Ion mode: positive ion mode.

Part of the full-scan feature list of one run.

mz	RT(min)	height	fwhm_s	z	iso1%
732.718	15.52	7.5e0	4	-	-
606.600	15.53	3.9e1	4	-	-
551.544	15.53	2.9e1	3	-	-
549.539	15.53	2.0e1	3	-	-
514.542	15.53	1.9e1	8	-	-
453.803	15.53	1.5e1	6	-	-
256.921	15.53	1.4e1	5	-	-
616.574	15.53	2.6e1	6	-	-
137.971	15.53	1.6e1	6	-	-
561.525	15.53	1.5e1	3	-	-
622.623	15.54	3.9e1	8	-	-
605.572	15.54	2.6e1	4	-	-
113.967	15.54	1.5e1	8	-	-
534.511	15.55	3.1e1	14	-	-
526.550	15.55	2.9e1	2	-	-
115.971	15.55	2.8e1	11	-	-
556.579	15.55	1.8e1	5	-	-
103.962	15.55	1.7e1	10	-	-
593.280	15.56	2.0e1	4	-	-
927.233	15.56	1.8e1	5	-	-
689.687	15.56	1.0e1	4	-	-
496.490	15.57	2.7e1	5	-	-
474.318	15.57	2.7e1	5	-	-
578.567	15.58	5.6e1	6	-	-
510.507	15.58	3.9e1	9	-	-
618.606	15.58	3.4e1	4	-	-
610.635	15.58	3.4e1	7	-	-
632.617	15.58	3.2e1	3	-	-
553.562	15.58	2.5e1	11	-	-
110.022	15.58	2.2e1	11	-	-
286.911	15.58	1.9e1	4	-	-
636.654	15.58	3.4e1	7	-	-
560.527	15.58	3.4e1	9	-	-
101.509	15.58	2.6e1	7	-	-
506.481	15.58	1.9e1	4	-	-
513.520	15.58	1.3e1	5	-	-
590.568	15.59	4.4e1	11	-	-
660.640	15.59	3.2e1	6	-	-
646.629	15.59	3.1e1	12	-	-
556.589	15.59	2.0e1	6	-	-
547.510	15.59	1.7e1	5	-	-
170.098	15.59	1.1e1	8	-	-
442.440	15.59	9.1e0	5	-	-
606.608	15.60	4.7e1	6	-	-
618.593	15.60	3.4e1	4	-	-
595.602	15.60	2.5e1	5	-	-
334.320	15.60	1.8e1	3	-	-
604.595	15.61	3.7e1	4	-	-
145.961	15.61	3.6e1	7	-	-
715.216	15.61	1.9e1	6	-	-
545.474	15.61	1.2e1	4	-	-
182.970	15.62	5.5e1	4	-	-
524.521	15.62	3.7e1	5	-	-
662.661	15.62	3.3e1	8	-	-
498.502	15.62	3.0e1	6	-	-
520.489	15.62	2.7e1	5	-	-
577.559	15.63	3.0e1	5	-	-
702.712	15.63	1.8e1	4	-	-
243.890	15.64	5.5e1	6	-	-
554.574	15.64	4.6e1	12	-	-
649.644	15.64	2.3e1	3	-	-
530.454	15.64	1.2e1	5	-	-
648.650	15.64	3.8e1	7	-	-
511.511	15.64	1.9e1	4	-	-
573.519	15.64	1.4e1	3	-	-
494.811	15.64	1.3e1	5	-	-
734.726	15.64	1.2e1	6	-	-
580.592	15.65	5.1e1	4	-	-
592.583	15.65	4.8e1	15	-	-
638.653	15.65	3.4e1	5	-	-
646.639	15.65	3.1e1	7	-	-
284.916	15.65	2.8e1	4	-	-
101.012	15.65	2.0e1	7	-	-
707.707	15.65	1.1e1	4	-	-
408.346	15.65	1.1e1	5	-	-
137.971	15.65	9.1e0	6	-	-
636.645	15.66	5.1e1	10	-	-
660.650	15.66	3.0e1	4	-	-
656.634	15.66	1.8e1	3	-	-
117.966	15.66	1.0e1	6	-	-
171.152	15.66	8.1e0	6	-	-
185.991	15.66	8.1e0	7	-	-
670.623	15.67	1.7e1	7	-	-
182.967	15.68	5.3e1	5	-	-
632.612	15.68	3.7e1	3	-	-
624.643	15.68	3.5e1	8	-	-
563.537	15.68	3.0e1	6	-	-
138.981	15.68	2.1e1	3	-	-
715.189	15.68	1.8e1	5	-	-
728.694	15.68	1.1e1	8	-	-
718.734	15.69	1.8e1	7	-	-
504.461	15.69	1.5e1	8	-	-
928.235	15.69	1.4e1	9	-	-
590.570	15.69	4.5e1	3	-	-
588.553	15.69	4.1e1	9	-	-
522.499	15.69	3.6e1	4	-	-
565.548	15.69	2.8e1	7	-	-
595.606	15.69	2.7e1	3	-	-
586.531	15.69	2.6e1	3	-	-
528.560	15.69	1.8e1	11	-	-
101.511	15.69	1.7e1	15	-	-
429.423	15.69	1.6e1	2	-	-
518.475	15.69	1.5e1	15	-	-
382.346	15.69	9.8e0	4	-	-
694.598	15.69	8.1e0	3	-	-
113.971	15.69	8.1e0	7	-	-
596.623	15.70	3.6e1	3	-	-
567.579	15.70	3.0e1	17	-	-
284.918	15.70	2.8e1	13	-	-
649.652	15.70	2.2e1	5	-	-
528.548	15.70	1.6e1	6	-	-
758.494	15.71	4.8e1	4	-	-
691.669	15.71	1.8e1	3	-	-
521.491	15.71	1.2e1	4	-	-
141.986	15.72	5.9e1	4	-	-
574.542	15.72	3.1e1	4	-	-
626.553	15.72	1.2e1	3	-	-
606.597	15.73	4.5e1	6	-	-
508.493	15.73	3.1e1	9	-	-
591.575	15.73	2.7e1	6	-	-
589.555	15.73	2.6e1	11	-	-
142.998	15.73	1.9e1	4	-	-
110.019	15.73	1.7e1	3	-	-
365.109	15.73	1.6e1	5	-	-
114.019	15.73	1.3e1	7	-	-
478.436	15.73	1.0e1	7	-	-
510.506	15.74	3.4e1	4	-	-
652.659	15.74	3.3e1	5	-	-
567.570	15.74	2.7e1	5	-	-
562.543	15.75	5.2e1	6	-	-
622.629	15.75	4.8e1	9	-	-
630.606	15.75	3.3e1	6	-	-
146.988	15.75	3.2e1	10	-	-
565.557	15.75	3.0e1	3	-	-
546.511	15.75	2.7e1	5	-	-
786.514	15.75	2.6e1	4	-	-
628.573	15.75	2.3e1	9	-	-
658.633	15.75	1.9e1	4	-	-
620.616	15.75	5.0e1	12	-	-
658.610	15.75	2.5e1	5	-	-
929.254	15.75	8.1e0	5	-	-
525.519	15.76	2.5e1	4	-	-
736.697	15.76	1.4e1	3	-	-
669.606	15.76	1.0e1	4	-	-
243.889	15.77	5.5e1	4	-	-
594.597	15.77	5.1e1	6	-	-
610.622	15.77	4.0e1	4	-	-
542.575	15.77	2.2e1	4	-	-
223.993	15.78	3.5e1	7	-	-
579.576	15.78	3.4e1	25	-	-
621.612	15.78	2.9e1	11	-	-
558.512	15.78	2.2e1	6	-	-
145.962	15.78	1.8e1	5	-	-
115.975	15.78	1.3e1	4	-	-
716.200	15.78	1.0e1	3	-	-
538.535	15.79	5.1e1	15	-	-
182.969	15.79	5.0e1	9	-	-
536.529	15.79	4.7e1	5	-	-
526.536	15.79	3.8e1	10	-	-
522.509	15.79	3.6e1	11	-	-
624.645	15.79	3.6e1	4	-	-
591.561	15.79	3.1e1	4	-	-
512.516	15.79	2.9e1	3	-	-
393.227	15.79	2.1e1	4	-	-
597.623	15.79	1.8e1	4	-	-
625.659	15.79	1.4e1	7	-	-
590.566	15.80	4.9e1	3	-	-
664.675	15.80	3.6e1	4	-	-
142.994	15.80	1.4e1	5	-	-
507.477	15.80	1.3e1	7	-	-
411.248	15.80	1.0e1	3	-	-
548.528	15.80	4.2e1	8	-	-
643.606	15.80	2.1e1	10	-	-
110.023	15.80	1.9e1	6	-	-
610.636	15.81	3.9e1	8	-	-
648.634	15.81	3.8e1	12	-	-
619.606	15.81	3.2e1	6	-	-
574.530	15.81	2.8e1	6	-	-
147.939	15.81	1.2e1	5	-	-
673.665	15.81	1.2e1	4	-	-
688.667	15.82	2.4e1	4	-	-
669.592	15.82	1.8e1	4	-	-
536.517	15.83	4.5e1	6	-	-
650.655	15.83	3.9e1	12	-	-
581.587	15.83	3.7e1	5	-	-
571.497	15.83	1.0e1	4	-	-
563.534	15.84	2.1e1	6	-	-
182.198	15.84	1.9e1	13	-	-
587.540	15.84	1.5e1	2	-	-
582.591	15.85	5.5e1	11	-	-
536.529	15.85	4.1e1	3	-	-
672.639	15.85	2.6e1	4	-	-
506.472	15.85	2.1e1	4	-	-
718.694	15.85	2.0e1	6	-	-
470.483	15.85	1.6e1	6	-	-
576.552	15.86	5.6e1	28	-	-
630.600	15.86	4.3e1	7	-	-
510.508	15.86	3.5e1	8	-	-
520.492	15.86	3.0e1	12	-	-
676.669	15.86	2.9e1	4	-	-
